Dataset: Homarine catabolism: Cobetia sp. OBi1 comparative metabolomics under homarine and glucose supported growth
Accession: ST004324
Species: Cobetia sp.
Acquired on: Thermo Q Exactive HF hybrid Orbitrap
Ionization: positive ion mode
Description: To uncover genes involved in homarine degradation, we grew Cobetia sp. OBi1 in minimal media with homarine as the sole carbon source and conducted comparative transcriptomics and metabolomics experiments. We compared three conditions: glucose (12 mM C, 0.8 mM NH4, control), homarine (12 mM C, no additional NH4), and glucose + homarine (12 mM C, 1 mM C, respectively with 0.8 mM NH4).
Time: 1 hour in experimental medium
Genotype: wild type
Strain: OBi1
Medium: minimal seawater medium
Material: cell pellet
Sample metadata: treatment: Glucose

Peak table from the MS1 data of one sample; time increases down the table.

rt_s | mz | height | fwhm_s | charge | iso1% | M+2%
86 | 702.506 | 1.1e4 | 6 | - | - | -
86 | 744.516 | 1.1e4 | 6 | - | - | -
86 | 354.940 | 9.1e3 | 65 | - | - | -
86 | 297.192 | 8.6e3 | 18 | - | - | -
86 | 784.549 | 8.1e3 | 5 | - | - | -
86 | 189.135 | 7.8e3 | 12 | - | - | -
86 | 211.108 | 7.7e3 | 12 | - | - | -
87 | 695.359 | 7.2e4 | 7 | 1 | 36 | -
87 | 637.305 | 4.2e4 | 6 | 1 | 42 | -
87 | 702.214 | 1.6e4 | 5 | - | - | -
87 | 150.113 | 9.0e3 | 84 | - | - | -
88 | 190.050 | 3.6e4 | 29 | - | - | -
88 | 554.176 | 3.0e4 | 6 | 1 | 37 | -
88 | 628.195 | 2.5e4 | 6 | - | - | -
88 | 480.158 | 2.1e4 | 6 | - | - | -
88 | 703.214 | 1.4e4 | 6 | - | - | -
88 | 776.231 | 1.2e4 | 4 | - | - | -
88 | 596.465 | 1.1e4 | 10 | - | - | -
88 | 223.064 | 1.1e4 | 5 | - | - | -
88 | 293.191 | 1.1e4 | 6 | - | - | -
88 | 121.029 | 1.0e4 | 8 | - | - | -
89 | 844.510 | 7.1e4 | 9 | 1 | 44 | 16
89 | 449.338 | 4.6e4 | 6 | 1 | 23 | -
89 | 870.526 | 3.8e4 | 8 | 1 | 43 | 26
89 | 858.525 | 2.9e4 | 9 | 1 | 51 | -
89 | 758.222 | 2.2e4 | 6 | 1 | 54 | 42
89 | 744.593 | 1.9e4 | 9 | 1 | 77 | -
89 | 772.624 | 1.9e4 | 7 | 1 | 57 | -
89 | 560.471 | 1.5e4 | 4 | - | - | -
89 | 169.086 | 1.4e4 | 7 | - | - | -
89 | 389.112 | 1.3e4 | 6 | - | - | -
89 | 390.212 | 1.3e4 | 5 | - | - | -
89 | 371.101 | 1.3e4 | 4 | - | - | -
89 | 464.374 | 1.2e4 | 7 | - | - | -
89 | 325.238 | 1.1e4 | 11 | - | - | -
90 | 853.682 | 2.3e4 | 11 | 1 | 47 | -
90 | 150.027 | 1.2e4 | 25 | - | - | -
90 | 370.295 | 1.2e4 | 13 | - | - | -
90 | 664.491 | 1.2e4 | 24 | - | - | -
90 | 332.186 | 9.8e3 | 123 | - | - | -
